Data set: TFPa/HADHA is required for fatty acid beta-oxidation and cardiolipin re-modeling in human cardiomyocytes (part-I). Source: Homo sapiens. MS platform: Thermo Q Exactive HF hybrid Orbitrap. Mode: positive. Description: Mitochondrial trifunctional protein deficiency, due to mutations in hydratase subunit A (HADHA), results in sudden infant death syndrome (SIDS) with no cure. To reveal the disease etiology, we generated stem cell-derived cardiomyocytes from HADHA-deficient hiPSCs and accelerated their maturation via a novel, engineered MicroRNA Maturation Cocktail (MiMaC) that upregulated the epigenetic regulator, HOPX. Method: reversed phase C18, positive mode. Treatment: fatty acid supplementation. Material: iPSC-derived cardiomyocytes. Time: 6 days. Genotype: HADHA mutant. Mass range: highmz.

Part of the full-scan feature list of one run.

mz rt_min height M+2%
1642.2152 6.37 1.6e5 -
1548.1450 6.37 1.5e5 -
1524.1748 6.37 1.5e5 -
1502.1947 6.37 1.5e5 -
1620.2286 6.37 1.4e5 -
1571.1264 6.37 1.1e5 -
1626.1207 6.37 1.0e5 -
1546.1536 6.37 9.5e4 -
1664.1950 6.37 7.2e4 62
1618.1046 6.37 7.1e4 97
1564.1571 6.37 6.5e4 -
1628.1259 6.37 6.0e4 -
1952.9186 6.37 5.1e4 -
1573.6382 6.37 4.5e4 -
1987.9243 6.37 4.4e4 82
1967.4124 6.37 4.4e4 -
1968.9181 6.37 4.4e4 -
1566.6448 6.37 4.4e4 -
1570.6506 6.37 4.2e4 -
1950.9131 6.37 4.1e4 -
1512.1591 6.37 4.1e4 -
1553.6524 6.37 4.1e4 -
1993.8948 6.37 3.9e4 -
1991.4289 6.37 3.7e4 67
1980.9099 6.37 3.7e4 -
1981.4135 6.37 3.7e4 -
1597.6529 6.37 3.6e4 -
1973.4083 6.37 3.5e4 -
1676.0760 6.37 3.5e4 94
1984.9065 6.37 3.4e4 -
1999.4154 6.37 3.4e4 -
1989.4270 6.37 3.3e4 -
1985.4211 6.37 3.3e4 -
1976.9176 6.37 4.8e4 -
1990.8938 6.37 4.1e4 -
1551.6419 6.37 3.8e4 -
1588.6419 6.37 3.6e4 -
1560.1758 6.37 3.3e5 -
1528.2086 6.37 1.6e5 -
1621.2332 6.37 1.3e5 -
1549.1460 6.37 1.3e5 -
1584.1656 6.37 1.3e5 -
1592.0987 6.37 9.2e4 -
1644.2219 6.37 8.4e4 -
1565.6277 6.37 7.0e4 -
1955.9165 6.37 6.0e4 -
1964.9156 6.37 5.4e4 -
1575.6342 6.37 5.3e4 -
1966.9103 6.37 5.1e4 -
1589.6243 6.37 5.0e4 -
1568.6383 6.37 4.9e4 -
1587.1527 6.37 4.9e4 -
1951.9165 6.37 4.6e4 -
1579.6264 6.37 4.6e4 -
1986.9175 6.37 4.6e4 -
1617.0952 6.37 4.3e4 -
1957.9226 6.37 4.0e4 105
1614.0934 6.37 3.8e4 -
1983.9151 6.37 3.7e4 -
1974.4160 6.37 3.6e4 -
1971.9178 6.37 3.5e4 -
1941.4213 6.37 3.5e4 -
1580.1281 6.38 2.0e5 -
1616.1981 6.38 1.8e5 50
1527.1635 6.38 1.7e5 -
1594.2130 6.38 1.6e5 45
1503.1954 6.38 1.4e5 -
1572.1272 6.38 1.1e5 -
1638.1874 6.38 9.8e4 -
1603.1126 6.38 8.6e4 -
1595.1062 6.38 7.1e4 -
1500.1400 6.38 5.5e4 -
1997.4127 6.38 5.3e4 -
1966.4202 6.38 5.0e4 -
1975.9141 6.38 4.9e4 -
1978.9081 6.38 4.8e4 -
1563.6285 6.38 4.8e4 -
1946.4254 6.38 4.6e4 59
1943.9218 6.38 4.6e4 -
1954.4183 6.38 4.5e4 -
1957.4218 6.38 4.5e4 -
1969.9204 6.38 4.4e4 -
1963.4216 6.38 4.3e4 -
1945.9217 6.38 4.3e4 92
1991.8934 6.38 4.1e4 -
1983.4141 6.38 3.9e4 -
1976.4205 6.38 3.9e4 -
1591.6270 6.38 3.8e4 -
1952.4177 6.38 3.7e4 -
1540.6489 6.38 3.6e4 -
1576.6243 6.38 5.8e4 -
1941.9175 6.38 4.1e4 -
1585.6184 6.38 3.4e4 -
1995.8985 6.38 3.3e4 -
1982.9193 6.38 3.3e4 -
1985.9181 6.38 3.6e4 -
1930.9277 6.38 3.4e4 -
1532.1332 6.39 2.4e5 -
1601.1037 6.39 2.3e5 -
1578.6277 6.39 7.2e4 -
